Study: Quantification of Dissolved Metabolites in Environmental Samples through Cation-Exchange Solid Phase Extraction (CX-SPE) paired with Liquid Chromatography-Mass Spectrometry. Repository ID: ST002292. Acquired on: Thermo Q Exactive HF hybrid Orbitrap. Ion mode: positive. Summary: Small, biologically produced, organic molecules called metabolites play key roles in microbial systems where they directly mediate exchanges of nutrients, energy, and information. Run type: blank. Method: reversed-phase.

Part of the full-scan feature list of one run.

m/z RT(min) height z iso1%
165.091 1.88 9.1e4 - -
218.138 1.88 6.9e4 - -
183.102 1.88 2.3e5 - -
163.039 1.89 1.1e5 - -
99.014 1.89 1.0e5 - -
208.133 1.89 7.7e4 - -
116.107 1.91 2.3e5 - -
188.563 1.91 2.1e5 - -
110.522 1.92 1.4e5 - -
167.068 1.92 6.6e4 - -
99.014 1.93 9.1e4 - -
157.086 1.93 1.3e5 - -
160.030 1.93 9.6e4 - -
174.113 1.93 6.0e4 - -
171.102 1.94 9.6e4 - -
226.053 1.94 9.5e4 - -
210.113 1.94 6.7e4 - -
246.170 1.95 1.5e5 - -
131.118 1.95 1.1e5 - -
148.522 1.95 1.0e5 - -
271.917 1.96 6.3e4 - -
222.509 1.97 6.5e4 - -
296.171 1.98 1.4e5 - -
159.113 1.98 4.0e5 1 8
211.133 1.99 7.5e4 - -
227.175 1.99 2.4e5 1 11
223.097 1.99 6.7e4 - -
203.139 2.00 1.5e5 - -
171.065 2.00 9.0e4 - -
110.522 2.00 1.3e5 - -
99.014 2.00 1.0e5 - -
141.518 2.00 5.8e4 - -
157.086 2.01 7.3e4 - -
152.071 2.01 1.4e5 - -
178.050 2.01 8.7e4 - -
223.154 2.02 7.6e4 - -
121.029 2.02 6.3e4 - -
182.154 2.02 5.9e4 - -
144.021 2.02 1.1e5 - -
204.139 2.02 6.9e4 - -
230.085 2.03 2.0e5 - -
153.026 2.03 8.5e4 - -
142.552 2.03 6.9e4 - -
191.084 2.03 3.7e5 1 14
190.098 2.03 1.4e5 - -
145.055 2.03 1.0e5 - -
140.071 2.03 6.7e4 - -
182.081 2.03 6.1e4 - -
152.095 2.04 1.2e5 - -
246.008 2.04 9.6e4 - -
253.055 2.04 7.4e4 - -
165.065 2.04 6.0e4 - -
132.513 2.04 6.0e4 - -
190.078 2.05 2.5e5 - -
154.060 2.05 1.4e5 - -
167.034 2.05 1.4e5 - -
99.014 2.05 1.0e5 - -
165.568 2.05 7.3e4 - -
139.091 2.05 6.5e4 - -
153.557 2.05 8.6e4 - -
155.529 2.05 7.2e4 - -
144.552 2.05 7.0e4 - -
294.081 2.05 6.7e4 - -
187.144 2.06 2.0e5 - -
110.522 2.06 1.4e5 - -
233.129 2.06 1.1e5 - -
177.112 2.06 7.2e4 - -
149.079 2.06 6.7e4 - -
222.170 2.06 6.6e4 - -
199.094 2.07 2.1e5 - -
101.060 2.07 2.0e5 - -
163.050 2.09 2.6e5 - -
142.047 2.09 8.3e4 - -
171.102 2.10 6.4e4 - -
105.034 2.11 2.5e5 - -
116.107 2.11 2.3e5 - -
130.539 2.11 9.7e4 - -
222.509 2.11 6.9e4 - -
183.078 2.11 6.4e4 - -
110.522 2.11 1.5e5 - -
91.055 2.12 2.3e5 - -
365.157 2.12 1.8e5 - -
328.205 2.12 1.4e5 - -
373.263 2.13 1.8e5 - -
136.076 2.13 1.4e5 - -
183.102 2.13 1.0e5 - -
127.076 2.14 9.4e4 - -
404.249 2.14 6.2e4 - -
160.076 2.15 1.2e5 - -
237.196 2.15 9.7e4 - -
210.149 2.15 6.1e4 - -
99.014 2.15 1.1e5 - -
208.133 2.16 6.8e4 - -
341.181 2.17 5.9e4 - -
358.207 2.18 3.2e5 1 18
386.239 2.18 7.8e4 - -
102.533 2.18 5.8e4 - -
179.037 2.19 1.7e5 - -
173.071 2.19 1.4e5 - -
110.522 2.21 1.3e5 - -
249.157 2.22 8.9e4 - -
272.233 2.22 6.7e4 - -
188.563 2.24 2.0e5 - -
159.149 2.24 1.6e5 - -
222.076 2.24 6.6e4 - -
214.254 2.25 6.3e4 - -
222.510 2.25 5.9e4 - -
238.180 2.26 2.9e5 1 19
126.092 2.26 8.5e4 - -
102.532 2.27 6.1e4 - -
109.102 2.27 2.2e5 - -
110.522 2.27 1.3e5 - -
160.076 2.28 9.5e4 - -
186.149 2.28 8.7e4 - -
127.112 2.28 8.4e4 - -
174.113 2.30 1.2e5 - -
139.075 2.30 1.1e5 - -
156.102 2.31 1.3e5 - -
99.014 2.32 9.9e4 - -
174.055 2.35 3.0e5 1 11
133.029 2.36 8.1e4 - -
188.564 2.36 2.3e5 - -
274.122 2.36 1.7e5 - -
197.097 2.36 1.7e5 1 16
179.086 2.36 6.7e4 - -
151.092 2.37 2.0e5 1 13
274.090 2.37 7.6e4 - -
222.510 2.37 6.7e4 - -
214.253 2.37 5.8e4 - -
167.549 2.38 2.0e5 - -
127.021 2.38 1.1e5 - -
253.577 2.38 6.4e4 - -
160.133 2.39 7.4e4 - -
213.924 2.39 7.2e4 - -
147.044 2.39 9.3e4 - -
142.123 2.39 7.3e4 - -
214.906 2.41 6.5e4 - -
124.076 2.42 3.5e5 1 7
99.014 2.43 8.9e4 - -
222.511 2.43 6.9e4 - -
277.098 2.44 7.5e4 - -
237.170 2.44 7.0e4 - -
182.118 2.44 6.4e4 - -
110.522 2.45 1.5e5 - -
115.076 2.45 1.1e5 - -
166.050 2.45 7.9e4 - -
188.563 2.49 2.0e5 - -
217.107 2.49 8.7e4 - -
174.954 2.50 1.1e5 - -
261.143 2.50 6.1e4 - -
110.522 2.50 1.6e5 - -
127.076 2.51 1.8e5 - -
208.133 2.51 5.8e4 - -
188.564 2.52 2.2e5 - -
187.144 2.53 2.1e5 - -
170.118 2.53 9.5e4 - -
102.533 2.53 6.0e4 - -
135.044 2.55 1.3e5 - -
273.955 2.56 6.6e4 - -
147.055 2.57 6.0e4 - -
144.031 2.58 5.9e4 - -
190.072 2.58 9.4e4 - -
167.056 2.59 2.2e5 - -
149.045 2.59 1.5e5 - -
222.510 2.61 6.3e4 - -
143.107 2.62 1.0e5 - -
244.155 2.62 5.8e4 - -
99.014 2.62 1.0e5 - -
174.055 2.62 7.4e4 - -
181.086 2.62 6.2e4 - -
174.113 2.63 1.0e5 - -
127.021 2.64 2.9e5 - -
145.134 2.64 1.2e5 - -
129.091 2.64 1.1e5 - -
123.117 2.65 1.5e5 - -
110.522 2.69 1.4e5 - -
155.107 2.70 1.4e5 - -
172.133 2.71 2.4e5 1 12
139.112 2.71 8.2e4 - -
180.102 2.71 8.2e4 - -
99.014 2.72 7.6e4 - -
229.191 2.73 6.0e4 - -
169.086 2.75 1.8e5 - -
109.065 2.75 1.4e5 - -
186.113 2.75 6.3e4 - -
110.522 2.76 1.7e5 - -
111.081 2.76 1.6e5 - -
232.154 2.77 1.3e5 - -
99.014 2.77 8.9e4 - -
222.511 2.78 6.4e4 - -
130.123 2.78 8.7e4 - -
139.039 2.79 6.7e4 - -
409.184 2.80 1.4e5 - -
371.228 2.81 3.7e5 1 16
226.090 2.83 2.3e5 - -
417.289 2.83 9.1e4 - -
158.097 2.83 7.0e4 - -
100.025 2.84 1.1e5 - -
166.086 2.84 6.9e4 - -
127.076 2.84 2.5e5 - -
